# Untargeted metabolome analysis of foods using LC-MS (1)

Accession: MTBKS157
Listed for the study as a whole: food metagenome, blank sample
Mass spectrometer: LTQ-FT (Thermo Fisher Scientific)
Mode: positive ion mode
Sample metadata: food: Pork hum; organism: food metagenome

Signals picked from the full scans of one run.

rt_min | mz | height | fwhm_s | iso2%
41.58 | 790.204 | 1.3e5 | 18 | -
41.58 | 969.484 | 1.2e5 | 18 | -
41.58 | 725.694 | 1.2e5 | 18 | -
41.58 | 732.903 | 1.2e5 | 18 | -
41.58 | 614.355 | 9.1e4 | 18 | -
41.58 | 789.451 | 8.4e4 | 23 | -
41.65 | 916.647 | 1.4e5 | 18 | -
41.65 | 702.024 | 9.8e4 | 23 | -
41.65 | 928.453 | 9.5e4 | 32 | -
41.73 | 915.205 | 1.9e5 | 19 | -
41.73 | 915.456 | 1.4e5 | 28 | -
41.73 | 944.495 | 1.3e5 | 42 | -
41.73 | 1015.507 | 1.3e5 | 28 | -
41.81 | 630.325 | 1.4e5 | 28 | -
41.81 | 439.293 | 1.2e5 | 37 | -
41.81 | 1124.098 | 7.0e4 | 37 | -
41.97 | 567.135 | 1.4e5 | 18 | -
41.97 | 923.317 | 1.1e5 | 14 | -
41.97 | 913.468 | 1.1e5 | 29 | -
42.04 | 862.283 | 1.7e5 | 18 | -
42.04 | 862.450 | 1.6e5 | 18 | -
42.04 | 916.456 | 1.5e5 | 42 | -
42.04 | 917.477 | 5.7e4 | 44 | -
42.12 | 691.339 | 2.3e5 | 19 | -
42.12 | 731.650 | 2.0e5 | 29 | -
42.12 | 889.461 | 1.5e5 | 44 | -
42.12 | 924.265 | 1.3e5 | 19 | -
42.12 | 711.570 | 1.1e5 | 19 | -
42.12 | 846.077 | 7.2e4 | 42 | -
42.28 | 717.379 | 2.1e5 | 29 | -
42.28 | 749.408 | 2.1e5 | 20 | -
42.28 | 563.831 | 6.3e4 | 23 | -
42.28 | 789.928 | 3.2e4 | 24 | -
42.36 | 1072.531 | 1.9e5 | 26 | -
42.36 | 994.523 | 1.7e5 | 25 | -
42.36 | 701.875 | 1.4e5 | 20 | -
42.36 | 770.405 | 9.2e4 | 15 | -
42.44 | 880.961 | 2.1e5 | 21 | -
42.44 | 666.352 | 1.5e5 | 30 | -
42.44 | 761.394 | 1.2e5 | 35 | -
42.44 | 677.026 | 6.5e4 | 44 | -
42.44 | 674.483 | 4.9e4 | 35 | -
42.44 | 946.486 | 4.4e4 | 25 | -
42.53 | 313.155 | 2.4e5 | 21 | -
42.53 | 761.916 | 2.1e5 | 16 | -
42.53 | 845.412 | 1.6e5 | 15 | -
42.53 | 881.797 | 1.5e5 | 26 | -
42.53 | 755.397 | 1.2e5 | 21 | -
42.53 | 1074.523 | 1.1e5 | 26 | -
42.53 | 850.413 | 7.3e4 | 20 | -
42.53 | 966.112 | 5.2e4 | 54 | -
42.62 | 1100.528 | 1.1e5 | 45 | -
42.62 | 926.483 | 9.3e4 | 35 | -
42.70 | 931.464 | 1.2e5 | 34 | -
42.70 | 1142.565 | 8.0e4 | 29 | -
42.70 | 675.745 | 6.3e4 | 59 | -
42.70 | 1122.357 | 5.2e4 | 54 | -
42.78 | 1051.548 | 1.4e5 | 30 | -
42.78 | 959.671 | 1.0e5 | 139 | -
42.78 | 677.017 | 6.4e4 | 34 | -
42.78 | 933.824 | 6.4e4 | 29 | -
42.78 | 1125.886 | 6.4e4 | 34 | -
42.86 | 1016.508 | 1.6e5 | 49 | -
42.86 | 797.942 | 1.4e5 | 29 | -
42.86 | 684.234 | 9.4e4 | 44 | -
42.86 | 817.431 | 8.9e4 | 19 | -
42.86 | 684.519 | 8.3e4 | 38 | -
42.94 | 791.398 | 7.9e4 | 19 | -
42.94 | 673.217 | 6.6e4 | 58 | -
43.02 | 1056.564 | 2.2e5 | 24 | -
43.02 | 1056.313 | 1.7e5 | 19 | -
43.02 | 932.485 | 1.3e5 | 49 | -
43.02 | 1049.533 | 1.0e5 | 19 | -
43.02 | 808.930 | 9.0e4 | 24 | -
43.02 | 707.386 | 8.2e4 | 14 | -
43.02 | 957.717 | 5.9e4 | 39 | -
43.10 | 847.679 | 1.5e5 | 19 | -
43.10 | 848.078 | 1.0e5 | 34 | -
43.10 | 1032.514 | 8.2e4 | 34 | -
43.10 | 916.478 | 4.5e4 | 63 | -
43.18 | 804.448 | 2.2e5 | 24 | -
43.18 | 789.441 | 2.1e5 | 24 | -
43.18 | 640.157 | 2.1e5 | 19 | -
43.18 | 632.151 | 1.2e5 | 19 | -
43.26 | 695.888 | 1.6e5 | 20 | -
43.26 | 877.317 | 8.4e4 | 25 | -
43.26 | 906.310 | 7.0e4 | 29 | -
43.34 | 519.210 | 5.1e4 | 29 | -
43.43 | 612.644 | 9.1e4 | 69 | -
43.43 | 762.833 | 7.7e4 | 29 | -
43.43 | 935.459 | 5.1e4 | 44 | -
43.51 | 1036.558 | 1.7e5 | 44 | -
43.51 | 967.413 | 8.1e4 | 133 | -
43.59 | 498.329 | 1.9e5 | 20 | -
43.59 | 686.830 | 1.3e5 | 20 | -
43.59 | 906.893 | 1.2e5 | 25 | -
43.59 | 615.795 | 4.9e4 | 35 | -
43.59 | 517.964 | 3.1e4 | 30 | -
43.67 | 519.114 | 2.1e5 | 30 | -
43.67 | 905.978 | 1.2e5 | 35 | -
